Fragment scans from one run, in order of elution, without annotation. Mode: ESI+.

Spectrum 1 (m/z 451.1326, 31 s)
strong (>30%): 451.1310
medium (5-30%): 331.1295 415.3021 395.1009 433.3142 433.1500 416.3142 377.0893 175.0153 387.1884
weak (<5%): 378.2682 392.2610 313.1258 75.1024 287.1542 74.0969 341.2837 340.2760 144.9303 415.3260 335.2191 321.0365

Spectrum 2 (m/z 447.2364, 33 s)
strong (>30%): 429.3355 59.0631 411.3246 401.3436 387.3305
medium (5-30%): 429.2978 60.0732 133.0643 60.0822 387.1278 133.1005 149.0226 411.2875 105.0720 125.0981 430.1948 430.2124 189.0808 387.1451 365.1900 361.1047 60.0883

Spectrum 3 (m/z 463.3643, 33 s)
strong (>30%): 463.3636 88.1136
medium (5-30%): 376.2591

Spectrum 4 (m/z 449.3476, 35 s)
strong (>30%): 449.3487
medium (5-30%): 74.0986 376.2597

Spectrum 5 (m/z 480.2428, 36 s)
strong (>30%): 398.2412
medium (5-30%): 480.2433 427.3172 445.3297

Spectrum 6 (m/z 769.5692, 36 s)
strong (>30%): 376.2599 377.2637 394.2891 393.2860
medium (5-30%): 752.5139

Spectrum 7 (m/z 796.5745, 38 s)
strong (>30%): 410.1711 409.1682 421.3157
medium (5-30%): 376.2584 796.5649

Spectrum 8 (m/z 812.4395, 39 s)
strong (>30%): 398.2406
medium (5-30%): 425.1456 426.1471 812.4424

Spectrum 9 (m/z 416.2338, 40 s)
strong (>30%): 119.0859 120.0891

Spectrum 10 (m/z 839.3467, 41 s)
strong (>30%): 453.1679
medium (5-30%): 464.3684 463.3633 425.1479 839.3541

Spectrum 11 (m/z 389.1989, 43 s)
strong (>30%): 389.1979 333.1357
medium (5-30%): 332.1334 175.0152 177.0205 176.0182 277.0741 276.0717
weak (<5%): 331.1289

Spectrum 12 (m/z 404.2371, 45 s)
strong (>30%): 387.1939 331.1311
medium (5-30%): 175.0153 275.0681 231.0774

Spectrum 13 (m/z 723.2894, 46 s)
strong (>30%): 337.1039 723.2881 409.1747
medium (5-30%): 337.2344 437.1947 337.1988

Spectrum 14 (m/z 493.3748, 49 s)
strong (>30%): 493.3763 451.1649
medium (5-30%): 102.1286 374.2433 395.1024 331.1315 457.3679 433.1564 387.1943 475.3792 439.3602 377.0906 476.3075 392.2559 369.1876
weak (<5%): 433.3258 448.2096 331.2654 275.0680 231.0794 175.0168 364.1784

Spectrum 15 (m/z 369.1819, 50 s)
strong (>30%): 313.1203 369.1839
medium (5-30%): 257.0581 83.0505 175.0158 309.2428

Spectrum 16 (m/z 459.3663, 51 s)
strong (>30%): 281.2469 441.3354 301.1436 406.3415 273.1837 239.1621 263.2394 399.1938
medium (5-30%): 299.2591 423.3434 388.3318 73.0787 125.0974 209.1154 415.3216 293.2101 291.1933 111.1225 246.2374 179.1449 387.1889 59.0631

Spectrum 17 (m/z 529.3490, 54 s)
strong (>30%): 529.3492 473.1462
medium (5-30%): 307.1870 409.1755 289.1782
weak (<5%): 361.2321 305.1730 287.1625 493.3860 494.3936 512.4023

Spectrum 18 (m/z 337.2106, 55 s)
strong (>30%): 305.2126 216.9476 319.2626 59.0615 277.2217 277.1818
medium (5-30%): 234.9573 320.2424 319.2222 291.2735 283.2414 265.1671 221.1157 301.2094 133.0659
weak (<5%): 149.1321 133.1009

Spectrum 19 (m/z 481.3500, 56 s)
strong (>30%): 481.3506
medium (5-30%): 463.2998 339.2486 425.1107 463.3451
weak (<5%): 446.3366 464.3446 428.3257 195.0409 133.1033 421.2160 153.0753 335.2870 328.2691 251.2027 427.3200 410.3141 408.2477 400.3270 393.2538 187.0732 88.1138

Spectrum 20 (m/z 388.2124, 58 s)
strong (>30%): 388.2071 371.1963 315.1348
medium (5-30%): 332.1311 129.0530 175.0155 371.3153 163.0730 331.1308 328.2182 231.0763 259.0718 241.1806 353.2707 259.1910 371.2796
weak (<5%): 111.0431 176.0187 328.0824 105.0711 303.2408 101.0598

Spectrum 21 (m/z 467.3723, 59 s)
strong (>30%): 431.3502 467.3683 413.3422 449.3607 403.3550
medium (5-30%): 389.3418 407.1637 395.3298 407.3515 390.3433 277.2184 371.3287 263.2386 291.2307 450.1529 329.2440 385.3521 393.0908 409.1824 404.3616 301.2491
weak (<5%): 351.0921

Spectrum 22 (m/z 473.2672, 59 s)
strong (>30%): 387.1929 331.1291 473.2660
medium (5-30%): 175.0135 275.0670 455.3516 59.0622
weak (<5%): 231.0757

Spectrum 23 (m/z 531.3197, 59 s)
strong (>30%): 531.3200 307.1877
medium (5-30%): 289.1779 59.0625
weak (<5%): 361.2324 471.2490 281.1733 514.4069 475.1558

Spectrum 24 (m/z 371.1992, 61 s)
strong (>30%): 371.1973 315.1344 59.0624 175.0137 268.2632
medium (5-30%): 129.0530 231.0768 147.0635 355.0681 101.0597
weak (<5%): 111.0419 211.2029

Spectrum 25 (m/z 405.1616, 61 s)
strong (>30%): 349.0943 405.1587 388.1939 175.0132 332.1340
medium (5-30%): 387.3220 293.0372 388.3092 361.2370 176.0212 343.2169 279.2318
weak (<5%): 227.0475 119.0308 387.3042 387.2815

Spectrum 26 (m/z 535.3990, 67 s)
strong (>30%): 535.3948
medium (5-30%): 339.2511
weak (<5%): 475.2968 517.3846 499.3831 363.1737 481.3799 419.2350 414.9435 439.3578 363.2856 500.3769 319.2237 337.2388 475.3300

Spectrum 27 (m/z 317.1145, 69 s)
strong (>30%): 317.1146 256.9626
medium (5-30%): 300.2631 282.2572 300.2246 274.9644 274.2770 264.2406 255.1166
weak (<5%): 299.2617 274.9752 250.1893 249.2214 98.9735 176.1497 155.1425 246.2282 236.2506 235.2430 200.1749 147.1163

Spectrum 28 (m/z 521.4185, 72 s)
strong (>30%): 184.0726
medium (5-30%): 185.0761 521.4182 503.3330

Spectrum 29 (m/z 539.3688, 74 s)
strong (>30%): 539.3715
medium (5-30%): 521.4177 503.4093
weak (<5%): 479.3038 504.4129 485.4019 467.3872 522.4307 537.6552 497.3149 479.2439 379.2834 436.1801 363.2872 359.2889 371.3095 468.3784 347.2569 391.3630 405.3682 521.3722 345.2791

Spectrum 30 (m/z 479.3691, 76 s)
strong (>30%): 479.3687
medium (5-30%): 338.2775
weak (<5%): 401.3397 443.3534 337.2733 451.2057 419.3535 399.3103 443.3851 461.1909 119.0823 461.3987 419.1997 363.2460

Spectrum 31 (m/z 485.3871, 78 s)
strong (>30%): 468.3753 404.3630 450.3629 281.2453 432.3549 467.3789 422.3704
medium (5-30%): 414.3477 263.2369 243.1343 485.3824 431.3502 178.1589 263.1571 261.1495 299.2728 233.1118 184.0740 449.3695 133.0977 245.1577 422.3873

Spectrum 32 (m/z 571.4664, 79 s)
strong (>30%): 184.0714 571.4605 553.3503 511.2616 59.0619 512.2458
medium (5-30%): 185.0798 387.2504 554.4192 146.9814 301.1434 525.3109 466.2467 184.0918 542.3365 100.1141 388.2555 365.2677 86.0962 339.2475

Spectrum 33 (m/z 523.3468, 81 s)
strong (>30%): 523.3489
medium (5-30%): 184.0733 186.0766 185.0761 505.3392
weak (<5%): 104.1071 505.4178 124.9997 187.0792 105.1105 462.2110 166.0617 363.2964 459.4187

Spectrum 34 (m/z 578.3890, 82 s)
strong (>30%): 520.3394
medium (5-30%): 184.0726 502.3299

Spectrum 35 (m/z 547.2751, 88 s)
strong (>30%): 184.0725 547.2761
medium (5-30%): 185.0764 530.3752 529.3461 59.0622 486.2107 529.4214
weak (<5%): 125.0002 104.1070 292.2366 404.2361

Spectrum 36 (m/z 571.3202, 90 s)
strong (>30%): 184.0726 553.3493
medium (5-30%): 185.0761 104.1069 511.3279 553.4284 512.2697 569.5248 554.4106 535.3395 512.2510 529.3310 511.2688
weak (<5%): 125.0004 105.1112 511.1486 513.2858 530.3263 258.1103 146.9812 511.2364

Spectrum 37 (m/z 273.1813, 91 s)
strong (>30%): 273.1791
medium (5-30%): 256.2291 171.1092 149.1331 71.0887 255.2079 143.0688
weak (<5%): 128.0629 256.2223 199.1339 255.1741

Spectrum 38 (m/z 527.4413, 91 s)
strong (>30%): 527.4415 59.0623
medium (5-30%): 468.2792 509.4197
weak (<5%): 184.0736 497.8027 491.3122 491.3779 104.1065 510.3071 498.2769 478.3246 467.3948

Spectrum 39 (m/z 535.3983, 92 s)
strong (>30%): 535.3951
medium (5-30%): 476.2252 283.1875 339.2484 255.1564
weak (<5%): 517.3896 162.9544 475.2249 475.2986 419.2366 363.1720 104.1089 475.1641 499.3887 314.2745 490.2351 279.2288 533.6689 481.3698 419.3508 307.1098 533.6260

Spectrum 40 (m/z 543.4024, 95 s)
strong (>30%): 543.4003 484.2498
medium (5-30%): 483.2512 104.1065
weak (<5%): 338.2766 525.3941 146.9814 541.6700 525.3680

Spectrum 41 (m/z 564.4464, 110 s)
strong (>30%): 340.2541 339.2506
medium (5-30%): 247.1671
weak (<5%): 248.1690

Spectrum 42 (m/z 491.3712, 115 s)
strong (>30%): 491.3706
medium (5-30%): 211.1296 239.1619
weak (<5%): 275.1982 435.1698 303.2292 431.3521 379.1655 229.0021 389.3446 413.3426 403.3528 456.3455 395.3447 473.3672 435.2272 323.1025 489.7986

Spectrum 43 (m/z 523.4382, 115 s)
strong (>30%): 184.0729 505.3475 523.4320
medium (5-30%): 185.0755 104.1068 505.4224 105.1096 124.9995
weak (<5%): 469.4015 340.2925

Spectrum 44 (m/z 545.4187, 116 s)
strong (>30%): 486.2663 545.4137
medium (5-30%): 485.2626 104.1070 340.2911 146.9813

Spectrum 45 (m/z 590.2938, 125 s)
strong (>30%): 590.2982 532.3378 473.2610
medium (5-30%): 573.4547 337.2347 59.0635 309.2063 104.1078 310.2093 339.2494 555.4299 327.2913 340.2542 555.4420 291.2320
weak (<5%): 385.2961 531.2764 530.3506

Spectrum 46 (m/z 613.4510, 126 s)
strong (>30%): 613.4479
medium (5-30%): 578.4855 596.4955 104.1079
weak (<5%): 560.4762 335.2188 436.3519 279.2323 542.4650 317.2096 335.1266 595.4352 595.4883 611.4720 406.3741 376.3639 392.3619

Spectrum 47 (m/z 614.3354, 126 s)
strong (>30%): 532.3364 614.3396 473.2634
medium (5-30%): 451.2206 579.4904 104.1070 597.5017 561.4819 554.3187 596.4347
weak (<5%): 105.1124 335.2184

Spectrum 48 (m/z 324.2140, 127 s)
strong (>30%): 149.0228 324.2174 279.1599 205.0844
medium (5-30%): 307.2634 264.2179

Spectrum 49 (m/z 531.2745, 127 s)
strong (>30%): 531.2732 119.0858 472.2878
medium (5-30%): 133.0646 471.2883 397.2010 411.1784 307.1207
weak (<5%): 263.1293 104.1062

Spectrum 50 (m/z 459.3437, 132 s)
strong (>30%): 459.3453
medium (5-30%): 279.2165 301.2107 297.2277 377.2649
weak (<5%): 339.2733 315.2382 399.3257 301.1395 417.3060 339.2448 399.2931 441.3540 417.3352 104.9910 375.2588 377.2024 441.3737 127.0755 424.3515 424.3864 381.3196

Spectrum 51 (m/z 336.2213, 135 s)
strong (>30%): 295.1947 313.2046
medium (5-30%): 319.2926 331.2135

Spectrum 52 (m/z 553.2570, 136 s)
strong (>30%): 553.2552
medium (5-30%): 184.0726 535.4471
weak (<5%): 329.1349 493.3762 493.3120 124.9993 493.3354 59.0612 433.2214 517.4500 59.0720

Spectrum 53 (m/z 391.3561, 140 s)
strong (>30%): 391.3571 149.0229
medium (5-30%): 167.0339
weak (<5%): 123.1161 279.2315 321.2789 109.1024 251.1975 293.2472 279.1589 265.2181 137.1321

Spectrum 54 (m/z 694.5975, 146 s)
strong (>30%): 634.4429 694.5965
medium (5-30%): 633.4402 100.1132 184.0732

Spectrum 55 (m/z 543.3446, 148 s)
strong (>30%): 543.3430
medium (5-30%): 506.3593 104.1076 513.8083
weak (<5%): 341.3043 459.2180 321.2401 506.2915 514.3102 507.3645 503.2440 240.0982 477.2249 525.4636 447.2184 162.9462 86.0977 319.2236 504.8046 184.0732 541.5941 265.1770

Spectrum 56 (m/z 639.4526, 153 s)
strong (>30%): 583.2499 527.1864
medium (5-30%): 582.2477 639.4570 526.1841 337.0225 581.2391 525.1780 393.0853 394.0913 395.0919 338.0284
weak (<5%): 471.1235 339.0295

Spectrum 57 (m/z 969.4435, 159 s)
strong (>30%): 969.4493 659.2861
medium (5-30%): 643.3140 651.3004 660.2902 661.3217 651.8007
weak (<5%): 644.3137

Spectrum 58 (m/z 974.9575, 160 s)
strong (>30%): 637.3052 659.2874 974.9565
medium (5-30%): 638.3080 654.3303 581.2417 660.2902

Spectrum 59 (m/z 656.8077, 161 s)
strong (>30%): 640.3137 637.3047 639.3112
medium (5-30%): 584.2507 581.2422 583.2484 638.3076 656.8097 582.2449 654.3312 525.1794 527.1866
weak (<5%): 528.1877

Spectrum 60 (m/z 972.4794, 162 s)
strong (>30%): 637.3047 654.3314
medium (5-30%): 972.4808 638.3095 581.2418 655.3345

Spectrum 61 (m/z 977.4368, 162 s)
strong (>30%): 659.2873 977.4371
medium (5-30%): 660.2913

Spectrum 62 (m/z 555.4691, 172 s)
strong (>30%): 555.4706 59.0631
medium (5-30%): 538.4354 497.2820 537.4338 520.4403
weak (<5%): 538.4106 133.0850 495.3567 356.0701 435.3177 277.1460 519.4166 519.4649 473.2216

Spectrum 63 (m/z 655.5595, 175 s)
strong (>30%): 655.5612 638.3080
medium (5-30%): 582.2466 59.0626 526.1855
weak (<5%): 581.2447

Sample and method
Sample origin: Homo sapiens
Preparation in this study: Serum lipid extraction.
Study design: Serum lipidomics of patients with secondary progressive multiple sclerosis (SPMS) compared with benign multiple sclerosis (BMS). The aim is to find lipid biomarkers that distinguish SPMS from BMS. Pooled plasma, lipid standards and experiment pool runs serve as controls.
Sample: method: LC-QTOF positive mode; clinical group: benign multiple sclerosis; material: serum
Dataset: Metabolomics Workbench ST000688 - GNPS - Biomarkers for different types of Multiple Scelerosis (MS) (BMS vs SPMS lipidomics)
